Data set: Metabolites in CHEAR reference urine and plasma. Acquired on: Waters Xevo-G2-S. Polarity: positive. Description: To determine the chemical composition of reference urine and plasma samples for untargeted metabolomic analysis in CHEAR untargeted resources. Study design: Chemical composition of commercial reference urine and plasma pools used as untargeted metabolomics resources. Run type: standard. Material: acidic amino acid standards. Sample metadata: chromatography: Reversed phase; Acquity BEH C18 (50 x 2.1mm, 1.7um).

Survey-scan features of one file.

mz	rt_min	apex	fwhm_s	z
154.065	5.97	5.4e3	7	-
170.097	5.97	4.8e3	5	-
171.104	5.97	3.5e3	6	-
155.073	5.97	2.5e3	8	-
556.226	5.99	3.5e3	7	-
557.230	5.99	2.9e3	11	-
578.267	5.99	2.1e3	5	-
330.128	6.01	4.2e4	3	-
250.054	6.01	5.4e3	6	-
349.158	6.02	7.2e4	6	1
371.140	6.02	1.4e4	3	-
421.316	6.08	1.2e5	4	1
519.082	6.10	1.0e4	6	-
521.076	6.10	5.8e3	8	1
492.038	6.10	2.8e3	8	-
1112.588	6.10	1.7e3	43	1
274.274	6.11	5.0e4	4	-
460.268	6.11	4.0e4	3	-
371.142	6.11	4.0e4	4	1
437.192	6.11	2.7e4	6	-
519.075	6.11	1.1e4	10	-
1111.523	6.11	3.9e3	21	1
505.068	6.11	2.8e3	6	-
493.040	6.11	2.1e3	8	-
266.085	6.13	1.8e5	4	1
345.092	6.13	3.9e4	7	2
251.061	6.13	2.5e4	4	-
573.041	6.13	1.6e4	7	1
573.066	6.13	8.8e3	7	-
154.065	6.13	3.9e3	8	-
491.046	6.13	3.8e3	8	-
556.218	6.13	2.9e3	7	1
521.068	6.13	2.7e3	13	-
415.162	6.13	2.5e3	7	-
521.093	6.13	2.3e3	6	-
167.072	6.13	2.0e3	11	-
517.069	6.13	1.9e3	4	-
711.180	6.13	1.9e3	3	-
204.059	6.13	1.8e3	8	-
290.032	6.13	1.8e3	18	-
156.082	6.13	1.7e3	5	-
269.027	6.15	9.9e4	8	-
271.025	6.15	3.8e4	9	1
571.052	6.15	3.5e4	6	-
471.103	6.15	1.2e4	9	1
274.044	6.15	3.1e3	17	-
705.171	6.15	2.5e3	9	-
167.076	6.15	1.8e3	11	-
286.030	6.16	6.4e4	11	1
689.176	6.16	2.2e4	7	-
319.110	6.16	1.2e4	3	-
168.081	6.16	9.8e3	8	-
268.020	6.16	4.3e3	8	-
169.087	6.16	2.9e3	7	-
290.025	6.16	2.4e3	19	-
393.148	6.18	6.1e4	3	-
1112.543	6.18	6.0e3	16	1
578.258	6.18	4.2e3	15	-
558.267	6.18	3.3e3	8	-
705.188	6.18	1.8e3	11	-
205.068	6.18	1.7e3	5	-
186.957	6.20	4.6e3	146	-
528.003	6.20	2.3e3	7	-
556.049	6.22	5.7e3	11	-
556.074	6.22	4.6e3	13	-
530.004	6.22	1.9e3	4	-
555.057	6.24	5.4e4	6	-
557.053	6.24	3.9e4	6	1
144.985	6.24	2.1e3	7	-
141.959	6.25	2.6e3	58	-
446.254	6.27	4.6e3	7	-
438.151	6.27	2.6e3	6	-
122.544	6.27	2.2e3	14	-
488.287	6.27	2.1e3	5	-
852.331	6.27	1.8e3	4	-
415.211	6.29	2.7e5	4	1
437.193	6.29	2.3e5	4	1
460.269	6.29	1.4e5	5	1
432.238	6.29	5.6e4	5	1
846.442	6.29	5.2e4	6	-
851.396	6.29	4.7e4	7	1
453.167	6.29	2.6e4	6	1
344.142	6.29	1.6e4	3	-
119.087	6.29	1.3e4	4	-
281.139	6.29	5.0e3	4	-
247.598	6.29	4.2e3	5	-
514.122	6.29	3.2e3	5	-
397.198	6.29	2.6e3	3	-
236.088	6.29	2.0e3	5	-
437.114	6.32	1.9e3	3	-
578.251	6.36	2.2e3	22	-
211.126	6.36	2.2e3	5	-
110.021	6.36	2.1e3	43	-
403.132	6.38	7.3e4	3	1
168.077	6.38	2.1e3	11	-
288.290	6.39	2.6e4	5	-
729.100	6.41	3.7e3	6	1
354.071	6.43	6.9e4	6	2
707.133	6.43	4.4e4	5	1
355.071	6.43	1.8e4	6	2
